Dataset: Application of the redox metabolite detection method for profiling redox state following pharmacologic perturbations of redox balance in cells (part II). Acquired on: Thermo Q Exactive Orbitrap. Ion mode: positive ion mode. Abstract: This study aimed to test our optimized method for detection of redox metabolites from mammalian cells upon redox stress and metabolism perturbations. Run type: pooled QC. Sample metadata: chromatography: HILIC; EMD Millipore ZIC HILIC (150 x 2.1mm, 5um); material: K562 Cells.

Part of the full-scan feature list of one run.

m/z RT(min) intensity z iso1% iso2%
195.974 10.61 5.7e4 - - -
144.927 10.61 5.5e4 - - -
244.934 10.61 5.4e4 - - -
168.946 10.61 5.3e4 - - -
171.099 10.61 5.1e4 - - -
268.893 10.61 5.0e4 - - -
197.008 10.61 5.0e4 - - -
172.097 10.61 4.8e4 - - -
211.169 10.61 4.2e4 - - -
114.955 10.61 4.1e4 - - -
460.268 10.61 3.9e4 - - -
200.164 10.61 3.8e4 - - -
159.149 10.61 3.6e4 - - -
130.933 10.61 3.6e4 - - -
332.005 10.61 3.3e4 - - -
261.945 10.61 3.1e4 - - -
157.133 10.61 2.9e4 - - -
289.247 10.61 2.8e4 - - -
312.227 10.61 2.6e4 - - -
162.929 10.65 1.3e5 - - -
234.917 10.65 6.4e4 - - -
305.000 10.65 4.1e4 - - -
292.908 10.65 3.9e4 - - -
663.451 10.65 3.3e4 - - -
335.073 10.68 1.3e5 - - -
181.008 10.68 3.6e4 - - -
275.090 10.68 3.0e4 - - -
245.056 10.72 1.1e5 - - -
73.065 10.72 2.9e4 - - -
111.117 10.72 2.7e4 - - -
324.038 10.76 4.7e4 - - -
444.331 10.76 3.4e4 - - -
278.994 10.76 3.2e4 - - -
102.091 10.76 3.2e4 - - -
364.961 10.76 3.1e4 - - -
600.281 10.76 2.8e4 - - -
130.086 10.76 2.6e4 - - -
359.043 10.79 1.2e5 - - -
337.061 10.79 1.1e5 - - -
300.036 10.79 9.5e4 - - -
